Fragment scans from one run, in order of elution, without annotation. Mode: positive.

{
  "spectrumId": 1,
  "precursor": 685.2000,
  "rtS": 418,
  "peaks": {"469.1040": 100, "534.8406": 98, "371.1509": 96, "645.8046": 86, "461.1367": 72, "121.0743": 67, "525.3026": 52, "509.3518": 49, "453.1449": 48, "133.0902": 46, "594.1831": 46, "605.7887": 46, "592.2576": 44, "79.0532": 42, "406.3040": 41, "668.2981": 40, "467.2042": 38, "482.2459": 38, "517.2836": 38, "475.6611": 37, "574.1437": 37, "254.0911": 36, "533.3049": 36, "569.2938": 36, "182.0816": 35, "353.0037": 35, "97.0310": 34, "506.1225": 34, "519.2491": 34, "400.1475": 33, "554.1890": 33, "330.1270": 31, "650.3358": 31, "265.1128": 30, "374.1558": 30}
}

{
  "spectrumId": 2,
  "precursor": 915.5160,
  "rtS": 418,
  "peaks": {"915.5184": 100, "413.1278": 5, "160.0934": 4, "515.1697": 4, "427.0046": 4, "836.4722": 3, "706.3783": 3, "455.1367": 3, "637.4896": 2, "836.3157": 2, "837.3586": 2, "854.1725": 2, "913.2576": 2, "554.1017": 2, "865.8297": 2, "425.2698": 2, "910.7160": 2, "453.1142": 2, "486.2545": 2, "597.0156": 2, "292.1101": 2, "419.2597": 2, "516.6005": 2, "701.3771": 2, "351.0763": 1, "353.2419": 1, "464.2672": 1, "556.2988": 1, "677.9308": 1, "781.5414": 1, "825.2621": 1, "131.0821": 1, "790.0028": 1, "800.3481": 1, "871.2175": 1, "897.3483": 1}
}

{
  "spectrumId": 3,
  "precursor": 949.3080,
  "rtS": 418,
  "peaks": {"453.1241": 100, "519.1749": 93, "519.1922": 73, "489.1689": 53, "898.0300": 52, "732.9642": 43, "520.1811": 37, "310.0754": 29, "943.2012": 28, "725.8578": 27, "788.4956": 27, "330.1115": 25, "280.1061": 22, "883.8520": 21, "764.4343": 21, "581.1462": 18, "755.2606": 18, "803.3131": 18, "942.3104": 18, "290.1151": 17, "459.1434": 17, "626.2192": 17, "806.9514": 17, "476.1206": 17, "834.3708": 17, "825.4926": 16, "883.1029": 16, "934.2202": 16, "488.1260": 15, "895.2955": 15, "125.0901": 15, "280.0890": 15, "454.1327": 15, "469.0706": 15, "485.7626": 15, "804.8633": 15}
}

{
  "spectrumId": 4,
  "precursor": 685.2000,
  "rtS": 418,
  "peaks": {"265.1160": 100, "332.2138": 95, "195.1281": 84, "605.2902": 83, "337.1997": 77, "627.0341": 75, "320.1965": 72, "394.2399": 70, "578.1896": 68, "667.4475": 68, "387.1747": 67, "406.9845": 67, "462.2074": 67, "516.1999": 67, "623.3021": 65, "353.0966": 58, "556.2782": 58, "293.1893": 56, "606.3109": 54, "310.1876": 53, "351.2601": 53, "375.2096": 51, "123.0874": 49, "430.2216": 49, "550.2207": 49, "369.2174": 47, "351.0953": 46, "363.2169": 44, "482.0683": 44, "561.9214": 44, "124.0805": 42, "274.1317": 42, "363.2385": 42, "586.8557": 42, "626.2313": 42, "645.1612": 42}
}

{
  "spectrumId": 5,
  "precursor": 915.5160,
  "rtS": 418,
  "peaks": {"915.5172": 100, "898.2178": 4, "485.0787": 3, "488.9640": 3, "897.3878": 3, "884.4910": 3, "659.0935": 3, "897.1586": 3, "448.3013": 2, "652.6884": 2, "817.8353": 2, "190.0855": 2, "893.9550": 2, "866.2725": 2, "898.4858": 2, "513.2141": 2, "405.1866": 2, "610.3412": 2, "782.8500": 2, "812.6051": 2, "539.2437": 2, "448.7609": 2, "757.2579": 2, "475.1248": 2, "792.0019": 2, "723.8102": 2, "724.4391": 2, "863.0890": 2, "582.2028": 1, "601.3395": 1, "621.6202": 1, "826.2424": 1, "907.2864": 1, "406.0463": 1, "520.1090": 1, "625.4389": 1}
}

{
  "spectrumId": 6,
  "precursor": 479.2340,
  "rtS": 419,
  "peaks": {"100.1163": 100, "391.2448": 91, "223.1396": 59, "368.2920": 58, "193.0876": 53, "332.1342": 53, "294.1818": 47, "335.0319": 47, "441.2976": 47, "461.2534": 47, "114.1019": 44, "421.2188": 42, "171.0962": 42, "239.0906": 42, "277.1475": 42, "297.0898": 42, "321.0526": 42, "294.1101": 40, "408.3235": 40, "84.0847": 39, "363.1747": 39, "398.8493": 38, "462.3316": 38, "347.2383": 37, "320.2824": 36, "420.1577": 36, "124.9979": 35, "249.1370": 35, "422.1249": 35, "206.0877": 34, "432.3391": 34, "337.1985": 33, "142.0829": 32, "182.0486": 32, "270.1888": 32, "393.1342": 32}
}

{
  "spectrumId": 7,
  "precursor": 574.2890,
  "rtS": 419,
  "peaks": {"565.3245": 100, "545.2891": 56, "533.3395": 53, "133.0954": 52, "225.2027": 47, "195.0944": 44, "374.1348": 40, "545.3151": 40, "114.0931": 37, "117.0954": 36, "565.3130": 35, "191.1147": 31, "570.2693": 29, "554.8148": 28, "490.1316": 27, "202.1754": 27, "127.0717": 26, "396.1009": 26, "265.1062": 25, "565.7519": 25, "475.1120": 24, "99.0450": 23, "99.0808": 23, "329.0647": 23, "333.2964": 23, "353.2465": 23, "447.2302": 23, "228.0684": 22, "528.3718": 22, "249.1044": 21, "468.3019": 21, "350.2627": 20, "338.1507": 20, "441.0385": 20, "325.1378": 19, "430.1851": 19}
}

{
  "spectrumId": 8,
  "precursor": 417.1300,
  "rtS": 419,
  "peaks": {"377.1988": 100, "334.8637": 89, "146.0633": 86, "299.1000": 82, "355.2154": 69, "146.0564": 61, "242.0537": 54, "400.2657": 54, "114.0909": 53, "181.0685": 53, "185.0971": 53, "171.0128": 52, "386.2242": 49, "328.1918": 47, "279.1568": 46, "148.1197": 44, "201.1323": 42, "336.1670": 42, "357.1587": 41, "147.0475": 39, "305.1453": 36, "191.1326": 35, "382.1582": 34, "109.0681": 33, "340.1762": 33, "172.1006": 32, "361.1769": 32, "119.0757": 31, "240.1962": 31, "386.1242": 31, "354.0921": 30, "160.0748": 29, "139.0074": 28, "236.1416": 28, "399.2566": 28, "137.0568": 27}
}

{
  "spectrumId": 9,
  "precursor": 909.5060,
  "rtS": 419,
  "peaks": {"909.5070": 100, "582.1735": 2, "804.6141": 2, "893.5309": 2, "648.7040": 2, "113.1014": 2, "892.3800": 2, "863.4413": 2, "600.7656": 2, "508.0876": 1, "624.6375": 1, "693.8564": 1, "309.1914": 1, "851.2421": 1, "651.7936": 1, "786.8868": 1, "865.2675": 1, "879.4129": 1, "889.4465": 1, "128.0477": 1, "486.3105": 1, "621.7108": 1, "754.4772": 1, "891.3275": 1, "362.1179": 1, "782.3594": 1, "885.9086": 1, "299.1691": 1, "638.0953": 1, "849.4150": 1, "629.3986": 1, "705.3653": 1, "758.7900": 1, "799.2521": 1, "812.2181": 1, "835.2682": 1}
}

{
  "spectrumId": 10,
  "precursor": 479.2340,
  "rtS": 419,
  "peaks": {"479.2274": 100, "120.0849": 41, "133.0919": 34, "323.0307": 32, "278.7106": 31, "280.0681": 26, "86.1023": 25, "450.2428": 23, "89.0633": 23, "421.2879": 23, "265.1926": 21, "351.1934": 21, "99.0479": 20, "318.1913": 20, "462.2046": 20, "439.1611": 20, "450.2590": 20, "299.1401": 20, "404.1930": 19, "461.2339": 19, "260.1051": 17, "313.1385": 17, "149.1026": 16, "296.0607": 15, "370.0582": 15, "411.9088": 15, "317.2274": 14, "281.1572": 14, "205.0891": 13, "247.1736": 13, "435.2306": 13, "146.0662": 13, "265.0479": 13, "419.2496": 13, "374.2249": 12, "419.1954": 12}
}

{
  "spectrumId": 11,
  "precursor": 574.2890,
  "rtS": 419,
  "peaks": {"545.3015": 100, "207.0641": 63, "546.8104": 57, "225.1951": 56, "167.0959": 51, "533.3384": 50, "565.8143": 49, "557.3055": 41, "378.0723": 40, "402.2220": 39, "310.1466": 38, "415.2511": 37, "137.1068": 36, "533.7433": 36, "135.0830": 35, "309.1465": 35, "341.0718": 35, "117.0950": 33, "173.1382": 33, "291.1655": 33, "210.0991": 32, "178.0582": 30, "129.0981": 28, "381.7048": 28, "426.9636": 28, "552.3315": 28, "300.1170": 28, "413.0894": 28, "59.0514": 27, "353.2319": 27, "376.2101": 27, "407.1786": 27, "263.0170": 25, "287.1032": 25, "391.2815": 25, "453.0476": 25}
}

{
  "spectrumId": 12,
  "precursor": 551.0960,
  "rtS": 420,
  "peaks": {"229.0472": 100, "207.0682": 42, "229.0616": 13, "171.0057": 13, "294.2623": 11, "383.1457": 9, "212.0788": 9, "489.1585": 6, "308.1949": 6, "323.1492": 6, "417.2821": 6, "452.2570": 6, "156.0742": 6, "216.1419": 5, "472.7596": 5, "365.1896": 5, "432.6786": 5, "507.2627": 5, "149.0215": 5, "426.1296": 5, "511.2351": 5, "266.1154": 5, "424.8414": 5, "114.0959": 5, "294.1855": 4, "291.2051": 4, "361.1245": 4, "306.1606": 4, "434.1649": 4, "311.0877": 4, "413.2772": 4, "448.2467": 4, "214.1796": 4, "230.0505": 4, "125.1007": 4, "315.1735": 4}
}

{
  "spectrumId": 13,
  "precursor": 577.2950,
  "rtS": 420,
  "peaks": {"577.2977": 100, "468.2456": 12, "215.0984": 11, "534.8524": 11, "174.1343": 9, "292.0910": 8, "505.2495": 8, "344.2019": 8, "301.1312": 7, "406.7528": 7, "451.2911": 7, "255.1272": 6, "410.2671": 6, "384.1331": 6, "546.1259": 6, "559.1797": 6, "99.0887": 6, "194.9130": 6, "418.2266": 6, "373.2416": 6, "367.2798": 6, "113.0898": 5, "177.0706": 5, "331.1877": 5, "355.1216": 5, "515.2722": 5, "117.0922": 5, "408.7650": 5, "561.6021": 5, "160.0759": 5, "555.8423": 5, "350.1582": 5, "189.1499": 4, "334.0854": 4, "365.1321": 4, "378.6876": 4}
}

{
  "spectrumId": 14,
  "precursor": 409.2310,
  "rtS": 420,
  "peaks": {"292.2274": 100, "293.2306": 42, "409.2265": 40, "292.2412": 26, "328.2283": 18, "230.1274": 16, "392.1647": 12, "198.1207": 11, "369.1854": 10, "208.1471": 10, "368.2287": 9, "391.2479": 9, "251.0906": 8, "228.1699": 8, "310.2401": 8, "351.2055": 8, "219.1004": 8, "93.0729": 8, "186.1417": 8, "222.1190": 8, "126.1237": 8, "151.0433": 8, "212.1658": 8, "98.0971": 7, "121.0650": 7, "288.1977": 7, "254.0308": 7, "362.1460": 7, "167.0462": 7, "149.0205": 7, "246.1700": 7, "213.1175": 6, "384.1614": 6, "180.1069": 6, "265.1470": 6, "332.2711": 6}
}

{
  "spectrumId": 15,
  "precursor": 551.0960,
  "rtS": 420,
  "peaks": {"229.0493": 100, "207.0634": 26, "543.2973": 23, "533.3279": 18, "325.1042": 10, "230.0477": 10, "244.0739": 9, "368.1532": 9, "111.0864": 9, "350.1685": 8, "404.2157": 8, "477.3079": 8, "488.2606": 7, "361.1904": 7, "391.1936": 7, "377.1365": 7, "542.2791": 7, "493.2243": 7, "533.2371": 7, "460.8493": 6, "491.2649": 6, "160.0762": 6, "160.0853": 6, "317.0953": 6, "328.2000": 6, "533.3853": 6, "200.0219": 5, "125.1015": 5, "128.0569": 5, "196.1724": 5, "202.1150": 5, "252.1537": 5, "269.0392": 5, "511.0916": 5, "127.0784": 5, "307.1083": 5}
}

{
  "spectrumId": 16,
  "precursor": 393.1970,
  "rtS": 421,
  "peaks": {"120.0933": 100, "107.0843": 50, "335.1833": 46, "335.2092": 44, "109.0736": 41, "375.2172": 40, "352.1435": 39, "152.1135": 38, "169.0785": 37, "237.0753": 37, "254.2227": 37, "377.1461": 37, "103.0386": 36, "166.1237": 36, "311.8412": 36, "119.0894": 35, "217.1322": 35, "157.1004": 34, "376.2821": 34, "252.1393": 33, "359.0738": 33, "294.1695": 31, "119.0500": 31, "209.1131": 31, "276.2299": 31, "278.1780": 30, "309.1367": 29, "333.1712": 29, "149.0931": 28, "211.0955": 28, "226.1901": 28, "101.1160": 27, "109.1080": 27, "163.1163": 27, "311.2280": 27, "123.0853": 26}
}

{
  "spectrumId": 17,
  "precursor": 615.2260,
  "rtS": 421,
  "peaks": {"531.3165": 100, "530.2877": 89, "349.1183": 63, "598.3780": 57, "467.2911": 54, "607.4251": 54, "526.4158": 51, "423.2410": 47, "396.2393": 45, "320.1052": 43, "486.2544": 43, "517.9197": 42, "577.8022": 42, "234.1199": 39, "290.1564": 39, "582.3130": 39, "569.4321": 38, "297.1225": 37, "422.1517": 37, "471.2641": 37, "504.1751": 37, "567.3944": 37, "130.0480": 36, "166.1183": 34, "347.2221": 34, "579.2654": 34, "583.2688": 34, "145.0789": 33, "191.0797": 33, "255.1418": 33, "428.2619": 33, "461.6515": 33, "579.3791": 33}
}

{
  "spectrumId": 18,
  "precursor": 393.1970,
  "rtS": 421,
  "peaks": {"333.2185": 100, "294.1823": 78, "80.0282": 70, "393.1914": 60, "205.0847": 56, "237.0852": 56, "232.1631": 53, "173.0974": 51, "325.1817": 51, "135.0858": 49, "224.1446": 48, "197.1131": 47, "225.1185": 47, "276.1564": 46, "276.1662": 46, "291.1548": 44, "198.1085": 43, "224.0597": 43, "291.2294": 42, "312.2564": 42, "276.2364": 41, "376.2508": 39, "347.1994": 37, "255.1771": 35, "292.2290": 35, "347.1540": 35, "96.0869": 34, "349.1454": 34, "224.1991": 33, "363.1633": 33, "92.0516": 32, "227.1098": 32, "247.1080": 32, "335.1888": 32, "264.2146": 31, "127.0364": 30}
}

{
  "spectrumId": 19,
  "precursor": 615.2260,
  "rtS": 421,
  "peaks": {"615.2249": 100, "435.3362": 71, "550.6641": 69, "287.1594": 67, "587.2325": 61, "597.2390": 56, "121.0952": 54, "441.2454": 54, "598.3312": 54, "241.1288": 52, "541.2753": 52, "403.2437": 51, "311.0809": 50, "345.1787": 50, "605.4728": 50, "389.2576": 49, "379.7574": 44, "557.2324": 44, "447.2550": 41, "431.2550": 40, "477.2556": 40, "536.2560": 40, "437.1213": 38, "487.2234": 37, "571.9779": 35, "284.1716": 33, "311.1833": 33, "509.2413": 33, "151.0892": 32, "160.0765": 32, "163.1048": 32, "422.1410": 32, "531.2054": 30, "533.7653": 30, "569.3409": 30, "575.8130": 30}
}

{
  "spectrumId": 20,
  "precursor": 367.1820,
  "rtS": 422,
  "peaks": {"145.0572": 100, "178.0239": 77, "167.0590": 75, "349.2309": 74, "225.1407": 71, "133.1031": 64, "207.1809": 61, "137.0990": 58, "140.0837": 56, "223.1347": 56, "281.1334": 55, "279.2288": 54, "225.0811": 47, "114.9661": 46, "310.1716": 45, "327.1379": 42, "235.1339": 41, "294.0426": 40, "105.0310": 38, "112.0895": 38, "282.1909": 38, "157.0850": 36, "180.0722": 36, "211.1129": 36, "216.1074": 34, "233.2068": 33, "239.0491": 32, "254.1023": 32, "279.1374": 32, "170.9226": 31, "205.0667": 31, "262.1297": 31, "267.1475": 31, "285.1859": 31, "299.1752": 31, "300.6809": 31}
}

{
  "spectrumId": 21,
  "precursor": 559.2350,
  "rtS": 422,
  "peaks": {"559.2374": 100, "507.8109": 35, "265.1076": 31, "297.1982": 19, "98.0991": 18, "403.2561": 17, "335.1950": 17, "502.3657": 16, "214.1049": 15, "520.3265": 14, "174.0728": 13, "529.2319": 13, "235.1165": 13, "423.3836": 13, "467.1415": 13, "176.0813": 12, "498.2441": 12, "363.7100": 12, "117.0890": 12, "519.7955": 11, "542.2153": 11, "499.0335": 11, "457.1567": 10, "317.0408": 10, "210.1568": 10, "525.2743": 10, "393.3205": 9, "422.2407": 9, "126.1255": 9, "129.0713": 9, "225.0392": 9, "320.1689": 9, "411.2247": 9, "484.7708": 9, "277.1585": 9, "156.1018": 8}
}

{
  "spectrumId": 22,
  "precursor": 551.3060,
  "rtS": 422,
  "peaks": {"261.1922": 100, "392.2833": 80, "171.0209": 77, "160.0766": 68, "423.8352": 68, "273.1484": 65, "135.0748": 58, "330.7703": 58, "341.2458": 58, "457.2773": 58, "229.0494": 55, "297.1479": 55, "341.1114": 55, "489.8654": 53, "142.0868": 51, "345.1982": 51, "403.1503": 51, "305.1559": 50, "311.2278": 50, "534.1353": 50, "171.1272": 49, "430.2010": 47, "321.2447": 46, "504.2704": 46, "356.6555": 45, "341.2651": 43, "349.2095": 42, "209.1367": 42, "220.1908": 41, "229.0766": 39, "253.1384": 39, "327.2973": 38, "387.1506": 38, "465.0049": 38, "534.2571": 38}
}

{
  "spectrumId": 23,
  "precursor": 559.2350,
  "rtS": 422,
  "peaks": {"381.8353": 100, "160.0802": 100, "542.4363": 99, "335.1858": 80, "161.0781": 77, "384.3109": 77, "401.1445": 71, "414.1760": 63, "371.7874": 61, "364.1774": 60, "395.2863": 60, "519.3073": 60, "541.2885": 58, "448.2470": 56, "265.1101": 53, "251.2075": 52, "524.2884": 52, "364.2417": 51, "456.1890": 50, "513.2419": 50, "418.1655": 49, "363.1228": 48, "329.1409": 45, "353.0024": 44, "509.4107": 44, "515.2855": 44, "112.0137": 40, "215.1520": 40, "433.1919": 39, "534.2679": 38, "156.0898": 37, "173.0949": 37, "239.0940": 37, "501.3030": 37, "542.2368": 37, "194.0698": 35}
}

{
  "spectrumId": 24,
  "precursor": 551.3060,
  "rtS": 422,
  "peaks": {"229.0649": 100, "229.0526": 71, "184.1846": 64, "511.2887": 63, "462.2391": 62, "533.2723": 58, "452.2596": 53, "380.2585": 48, "421.8138": 45, "187.1432": 44, "100.1092": 43, "451.2090": 42, "165.0950": 41, "419.0974": 38, "323.1503": 36, "184.0821": 36, "277.1920": 36, "380.1772": 36, "423.3085": 36, "543.9222": 36, "505.2938": 35, "353.0125": 34, "400.7968": 32, "492.2621": 32, "504.7213": 32, "157.0510": 31, "207.0758": 31, "277.1210": 31, "453.1092": 31, "467.1981": 31, "291.1245": 30, "326.2532": 30, "454.2742": 30, "511.1879": 30, "86.1046": 28, "267.2680": 28}
}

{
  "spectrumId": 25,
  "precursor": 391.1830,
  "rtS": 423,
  "peaks": {"333.1680": 100, "166.9638": 97, "345.2058": 51, "291.1475": 43, "330.1059": 42, "263.1238": 40, "135.0871": 38, "333.2209": 36, "266.0844": 34, "209.1721": 33, "328.1687": 33, "265.1526": 31, "281.1447": 30, "360.0739": 30, "163.0979": 29, "193.1019": 29, "289.1506": 29, "315.1193": 29, "237.1251": 28, "267.1120": 28, "303.0985": 28, "350.2273": 28, "195.0976": 27, "306.1550": 27, "317.1458": 25, "115.0571": 24, "211.0946": 23, "124.0846": 23, "144.0845": 23, "169.0992": 23, "224.1444": 23, "113.0598": 22, "308.2232": 22, "332.0704": 22, "159.1069": 21, "334.2844": 21}
}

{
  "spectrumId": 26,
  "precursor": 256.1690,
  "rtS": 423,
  "peaks": {"185.1215": 100, "211.0585": 90, "229.0903": 59, "172.1039": 57, "213.1503": 52, "199.1351": 51, "223.1340": 48, "135.0555": 48, "166.0806": 40, "132.0771": 36, "183.0651": 33, "199.1441": 33, "184.1270": 33, "183.0502": 31, "211.0427": 30, "184.1129": 30, "107.0535": 28, "140.1048": 28, "91.0583": 27, "68.0021": 25, "148.0759": 22, "198.1231": 22, "215.1632": 22, "159.0931": 21, "91.0511": 20, "155.0668": 20, "180.0842": 20, "214.1502": 20, "193.1077": 19, "213.0638": 19, "171.1150": 18, "209.1206": 18, "209.1303": 18, "239.1691": 18, "154.1205": 17, "196.1192": 17}
}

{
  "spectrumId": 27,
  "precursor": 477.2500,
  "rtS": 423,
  "peaks": {"477.2441": 100, "391.2520": 29, "297.1933": 20, "421.2365": 18, "133.1092": 17, "280.0869": 17, "273.1320": 16, "434.3188": 15, "265.1576": 14, "286.0770": 14, "294.2794": 14, "266.2098": 13, "375.2465": 13, "418.2233": 13, "411.1623": 13, "146.0658": 13, "417.1967": 13, "277.9933": 12, "327.1012": 12, "186.1979": 12, "232.9834": 12, "331.1558": 12, "377.2000": 12, "404.9836": 12, "123.0500": 11, "152.1086": 11, "215.1140": 11, "281.0952": 11, "282.0830": 11, "395.2068": 11, "432.1381": 11, "460.2890": 11, "264.2008": 11, "262.1306": 10, "288.1098": 10, "412.3163": 10}
}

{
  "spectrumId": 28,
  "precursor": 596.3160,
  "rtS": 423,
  "peaks": {"596.3242": 100, "354.2982": 6, "276.1318": 4, "499.0903": 3, "213.0738": 3, "579.2811": 3, "454.1883": 2, "561.2495": 2, "160.0777": 2, "425.1216": 2, "383.2136": 2, "408.1149": 2, "114.0931": 2, "265.1100": 2, "308.0973": 2, "456.1514": 2, "127.0801": 2, "425.1714": 2, "520.7796": 2, "539.2061": 2, "282.1964": 2, "361.2789": 2, "519.4443": 2, "550.3319": 2, "412.7720": 2, "567.8153": 2, "181.1111": 2, "474.1966": 2, "250.1632": 1, "331.2270": 1, "551.3337": 1, "301.0897": 1, "310.2002": 1, "332.8316": 1, "397.2244": 1, "539.3088": 1}
}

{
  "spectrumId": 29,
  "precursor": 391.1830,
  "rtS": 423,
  "peaks": {"253.1193": 100, "333.2045": 89, "333.1788": 82, "303.1913": 78, "333.1678": 69, "373.2229": 69, "332.2264": 58, "150.1261": 55, "351.0867": 53, "237.1075": 53, "351.1778": 51, "121.1011": 47, "345.2410": 46, "123.0819": 43, "275.1125": 40, "374.1993": 39, "211.0231": 34, "226.0885": 34, "347.2723": 32, "246.1584": 31, "275.1246": 31, "291.1540": 31, "294.3304": 30, "120.0845": 28, "170.0744": 28, "259.1263": 28, "322.2496": 28, "327.1457": 28, "329.2433": 28, "113.0630": 27, "149.0966": 27, "322.2013": 27, "248.1640": 26, "221.1061": 25, "253.1417": 25, "320.6705": 25}
}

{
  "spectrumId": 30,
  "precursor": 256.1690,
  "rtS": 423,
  "peaks": {"199.1433": 100, "183.0592": 76, "186.1248": 71, "211.0508": 69, "155.0601": 62, "238.1629": 57, "156.0590": 49, "135.1106": 46, "208.1138": 45, "172.1034": 44, "185.1168": 43, "122.0600": 35, "241.0939": 34, "174.0940": 31, "103.0603": 31, "157.0856": 30, "173.1261": 30, "109.1022": 27, "159.1181": 26, "241.1177": 25, "158.1101": 24, "198.1259": 24, "155.0673": 21, "135.0782": 20, "153.0329": 20, "172.1158": 20, "185.0475": 20, "154.0688": 19, "184.1137": 19, "212.1426": 19, "223.1354": 19, "82.0676": 18, "147.0814": 18, "214.1483": 18, "118.0816": 16, "132.0862": 16}
}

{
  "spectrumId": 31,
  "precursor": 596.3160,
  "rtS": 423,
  "peaks": {"596.3248": 100, "160.0750": 7, "140.0702": 7, "446.3755": 6, "347.1171": 6, "130.1277": 6, "436.1976": 6, "207.0681": 5, "366.2645": 5, "535.3633": 5, "587.3071": 5, "459.2752": 5, "567.2999": 5, "536.3511": 5, "297.1751": 4, "529.8054": 4, "555.2023": 4, "550.3251": 4, "119.0920": 4, "537.2822": 4, "538.3202": 4, "159.1134": 4, "279.1906": 4, "301.1289": 4, "383.2626": 4, "403.7060": 4, "449.2881": 4, "333.2152": 4, "338.1524": 4, "357.0983": 4, "412.2154": 3}
}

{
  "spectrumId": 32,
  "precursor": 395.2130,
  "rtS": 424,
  "peaks": {"189.0978": 100, "189.0882": 76, "135.0749": 55, "278.2452": 52, "117.0307": 49, "273.1990": 44, "248.1333": 43, "295.1233": 42, "239.0970": 41, "196.2053": 40, "133.1105": 39, "165.0884": 37, "282.1841": 36, "198.1383": 35, "155.0661": 33, "151.1075": 32, "224.1094": 32, "297.1656": 32, "305.1982": 32, "128.0518": 31, "354.7187": 31, "202.0791": 30, "138.0937": 26, "152.1328": 26, "97.0693": 25, "163.1495": 25, "183.0562": 25, "133.0266": 24, "224.0215": 24, "110.9940": 23, "221.0741": 23, "278.1649": 23, "114.1052": 23, "133.0744": 23, "229.0322": 23, "238.0038": 23}
}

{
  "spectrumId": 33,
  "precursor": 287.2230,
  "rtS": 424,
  "peaks": {"256.0975": 100, "206.1893": 83, "245.1180": 67, "206.1984": 66, "105.0691": 49, "129.0720": 48, "259.0995": 47, "272.1014": 44, "259.1209": 37, "258.1200": 30, "272.0907": 29, "120.0787": 28, "158.0857": 27, "122.0639": 26, "245.1744": 26, "217.0833": 24, "121.0897": 24, "273.1040": 24, "181.0973": 23, "112.0759": 23, "218.0995": 22, "95.0894": 21, "285.1185": 21, "231.0909": 20, "261.1409": 19, "162.1297": 19, "125.0644": 17, "230.1161": 17, "159.0657": 17, "207.0130": 17, "216.1648": 17, "228.1545": 17, "211.0830": 16, "224.0469": 16, "246.1412": 16, "164.0724": 15}
}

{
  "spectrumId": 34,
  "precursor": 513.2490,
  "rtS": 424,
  "peaks": {"160.0746": 100, "215.0548": 92, "496.1889": 78, "471.3500": 70, "261.1879": 69, "452.1953": 64, "175.1522": 63, "100.1142": 60, "258.1218": 55, "354.2503": 53, "121.1034": 52, "128.0533": 52, "451.1644": 51, "431.2779": 50, "346.2366": 49, "351.6820": 45, "121.1099": 44, "200.1018": 44, "253.1648": 44, "267.1520": 44, "307.1537": 44, "146.1064": 41, "187.1227": 41, "239.1200": 41, "227.1634": 40, "344.1367": 40, "348.1454": 40, "251.2037": 39, "448.7139": 39, "495.2715": 39, "126.0916": 38, "278.1826": 38, "484.2560": 38, "128.0374": 36, "313.0710": 36, "371.1488": 35}
}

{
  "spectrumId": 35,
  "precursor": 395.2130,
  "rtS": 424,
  "peaks": {"395.2074": 100, "278.2643": 39, "268.1059": 22, "367.1085": 21, "329.1452": 21, "179.1054": 20, "377.1941": 18, "123.0798": 17, "129.0746": 16, "151.0739": 16, "281.1346": 16, "219.1147": 16, "138.1288": 14, "248.1787": 14, "284.2384": 14, "210.0894": 14, "219.1866": 14, "226.1256": 14, "246.1503": 14, "293.1982": 13, "222.1883": 13, "349.1549": 13, "169.0875": 13, "350.1434": 13, "114.0955": 12, "136.0845": 12, "251.1632": 12, "260.2369": 12, "194.0907": 12, "241.1323": 12, "378.2255": 12, "174.1395": 11, "224.1630": 11, "267.1895": 11, "362.3058": 11, "377.2332": 11}
}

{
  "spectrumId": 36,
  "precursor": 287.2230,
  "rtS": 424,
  "peaks": {"256.0965": 100, "206.1891": 87, "244.1014": 78, "67.0561": 72, "205.1791": 62, "217.1283": 62, "258.1039": 58, "257.1097": 57, "120.0922": 52, "172.0761": 49, "247.2442": 49, "272.0995": 49, "259.0937": 47, "95.0491": 45, "273.0980": 39, "68.9979": 35, "213.1116": 35, "257.1210": 31, "121.0961": 31, "134.0177": 28, "195.1166": 27, "242.1259": 27, "230.1854": 26, "95.0912": 26, "259.1204": 26, "117.0560": 25, "147.1231": 25, "123.0812": 24, "188.1476": 24, "230.0990": 24, "272.1660": 24, "283.1156": 24, "121.0893": 23, "214.1663": 23, "228.1834": 23, "259.1075": 23}
}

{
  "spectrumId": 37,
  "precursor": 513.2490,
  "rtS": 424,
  "peaks": {"513.2427": 100, "244.2166": 53, "314.1291": 37, "89.0328": 34, "343.1652": 28, "393.2178": 27, "424.2169": 27, "103.0405": 25, "207.0702": 25, "189.0594": 21, "397.3016": 21, "450.3084": 21, "495.3327": 21, "266.1349": 21, "478.3393": 21, "259.1019": 19, "324.7645": 19, "331.1829": 19, "264.0940": 18, "424.0835": 18, "496.1946": 18, "204.9854": 18, "172.1234": 17, "123.0423": 17, "160.0839": 17, "252.2106": 17, "283.1643": 17, "366.1247": 17, "467.0737": 17, "405.3004": 16, "432.2236": 16, "203.0605": 15, "245.1402": 15, "349.1265": 15, "445.2777": 15, "499.2997": 15}
}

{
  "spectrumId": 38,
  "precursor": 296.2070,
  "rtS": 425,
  "peaks": {"155.1242": 100, "185.1197": 97, "240.0900": 97, "186.1331": 90, "227.1344": 72, "237.1032": 65, "279.1464": 65, "211.1821": 58, "224.1421": 58, "151.0708": 52, "167.9957": 52, "271.1036": 52, "135.1185": 48, "174.0578": 48, "253.2589": 48, "255.1000": 48, "264.1449": 48, "123.0880": 45, "91.0581": 45, "234.1141": 45, "253.0990": 45, "133.1042": 42, "135.0862": 42, "251.0973": 42, "140.9155": 41, "150.0293": 41, "147.0483": 39, "119.0930": 38, "164.1359": 38, "189.0863": 38, "67.0529": 36, "144.0005": 36, "268.2073": 36, "105.0302": 35, "147.1194": 35, "197.0711": 35}
}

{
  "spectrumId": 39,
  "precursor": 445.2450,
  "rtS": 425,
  "peaks": {"240.2320": 100, "206.0479": 97, "307.2712": 20, "345.1909": 17, "405.1882": 14, "405.3173": 14, "241.2477": 12, "385.2729": 10, "319.2357": 9, "188.0365": 7, "207.0639": 7, "195.1145": 7, "387.1677": 7, "363.1273": 7, "268.1151": 6, "227.1917": 6, "121.0635": 6, "135.1150": 6, "158.0628": 6, "302.1449": 6, "207.1003": 6, "253.1202": 6, "95.0859": 6, "407.2294": 6, "139.1139": 5, "286.1347": 5, "348.2631": 5, "369.8122": 5, "261.0312": 5, "405.2358": 5, "159.1177": 5, "277.0828": 5, "183.1839": 5, "218.0872": 5, "285.3090": 5, "343.3224": 5}
}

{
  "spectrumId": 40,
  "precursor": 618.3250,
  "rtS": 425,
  "peaks": {"160.0750": 100, "145.1135": 87, "160.0830": 66, "600.3894": 64, "329.1459": 62, "193.1759": 60, "582.3242": 56, "601.3307": 56, "491.2482": 54, "165.1324": 50, "537.2629": 49, "320.1527": 47, "339.1598": 46, "319.2015": 41, "351.7795": 40, "163.1223": 37, "108.0959": 35, "456.3068": 34, "564.2699": 34, "545.3997": 33, "367.1275": 31, "610.4499": 31, "391.2023": 30, "476.2125": 30, "587.1870": 30, "523.3217": 29, "597.3753": 29, "105.0795": 28, "423.1844": 28, "515.2665": 28, "306.0691": 27, "338.1503": 27, "512.8164": 27, "610.4747": 27, "604.9316": 26}
}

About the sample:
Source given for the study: cover crops
Preparation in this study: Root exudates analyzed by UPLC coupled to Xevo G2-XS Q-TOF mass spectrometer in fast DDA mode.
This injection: material: root exudate
Study: CoverCrop RootExudates LCMS/MS DDA
